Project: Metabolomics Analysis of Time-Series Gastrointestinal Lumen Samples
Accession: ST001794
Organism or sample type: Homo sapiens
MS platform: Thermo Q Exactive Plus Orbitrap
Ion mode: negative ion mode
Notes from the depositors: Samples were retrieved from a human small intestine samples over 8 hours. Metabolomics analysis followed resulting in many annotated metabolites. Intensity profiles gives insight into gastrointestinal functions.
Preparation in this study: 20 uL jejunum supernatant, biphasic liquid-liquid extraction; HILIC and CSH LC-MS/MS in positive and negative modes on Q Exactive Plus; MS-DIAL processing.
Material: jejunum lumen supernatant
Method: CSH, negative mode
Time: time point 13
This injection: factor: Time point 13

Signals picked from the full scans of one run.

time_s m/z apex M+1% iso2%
420 507.5132 1.8e5 - -
420 276.9421 1.3e5 - -
421 135.0341 2.5e5 - -
421 409.2431 1.1e5 - -
421 486.8986 1.1e5 - -
423 116.0238 1.0e5 - -
423 139.0055 4.4e5 - -
423 492.3606 1.4e5 - -
424 212.0516 2.9e5 - -
424 628.5424 2.3e5 - -
424 288.9078 1.7e5 - -
424 335.0764 9.6e4 - -
424 210.9304 2.9e5 - -
424 652.5872 1.2e5 - -
425 137.0260 1.3e5 - -
425 297.9967 1.3e5 - -
425 227.2006 1.0e5 - -
425 146.9644 1.0e5 - -
426 114.9347 9.9e4 - -
427 316.9833 1.1e5 - -
427 336.9089 1.3e5 - -
427 680.5737 1.0e5 - -
428 215.0808 1.1e5 - -
428 212.9267 2.9e5 - -
428 211.2255 2.8e5 - -
428 212.0959 1.9e5 - -
428 233.9229 1.6e5 - -
428 529.4525 1.4e5 - -
429 212.0484 2.0e5 - -
429 447.2172 1.1e5 - -
429 139.0055 4.4e5 - -
429 482.3314 1.5e5 - -
430 135.0343 2.4e5 - -
430 276.9419 1.2e5 - -
430 171.1376 1.7e5 - -
431 872.6826 1.7e5 86 -
431 212.1335 9.6e5 - -
431 848.6380 2.7e5 - -
431 140.9855 1.0e5 - -
432 213.0196 1.6e5 - -
433 391.2734 1.3e5 - -
433 850.6362 1.0e5 - -
433 212.0133 5.2e5 16 -
433 213.1358 1.6e5 - -
433 396.9296 1.6e5 - -
433 812.6616 1.3e5 - -
433 269.2480 1.2e5 - -
434 880.6635 3.0e5 - -
434 233.9231 1.4e5 - -
434 404.8963 1.3e5 - -
434 882.6634 1.2e5 - -
435 904.7077 2.7e5 44 -
435 434.3374 1.1e5 - -
435 292.9449 1.1e5 - -
436 844.6868 3.8e5 55 -
436 881.6666 1.5e5 - -
436 232.9781 1.5e5 - -
437 135.0342 2.4e5 - -
438 137.0260 1.5e5 - -
438 651.6032 1.4e5 - -
438 213.1327 1.6e5 - -
438 212.0394 1.4e5 - -
439 344.9781 9.5e4 - -
439 627.5583 2.2e5 48 56
439 212.0469 1.6e5 - -
439 233.9229 1.3e5 - -
439 300.9113 1.1e5 - -
439 212.9267 3.2e5 - -
440 276.9908 1.6e5 - -
440 886.6972 1.2e5 - -
440 763.6024 1.2e5 54 -
442 862.6535 1.6e5 59 34
442 137.0259 1.5e5 - -
442 391.2742 1.4e5 - -
442 215.0810 1.2e5 - -
442 212.1339 9.4e5 - -
442 716.5952 1.1e5 - -
443 146.9643 1.0e5 - -
443 322.9475 1.0e5 - -
443 212.9266 2.6e5 - -
443 211.2257 2.5e5 - -
443 383.1738 1.1e5 - -
443 426.9320 1.4e5 - -
444 148.1116 1.7e5 - -
444 213.1321 1.4e5 - -
444 269.0877 1.1e5 - -
444 374.8935 1.0e5 - -
444 215.0810 9.9e4 - -
444 412.9166 8.9e4 - -
445 869.5567 3.4e5 63 -
445 213.0889 1.6e5 - -
445 482.3310 1.1e5 - -
445 212.0549 4.4e5 - -
445 135.0339 2.4e5 - -
445 507.3718 1.2e5 - -
445 396.9295 1.6e5 - -
445 642.5579 1.1e5 - -
446 508.3481 1.2e5 - -
446 211.0660 9.1e4 - -
447 232.9782 1.4e5 - -
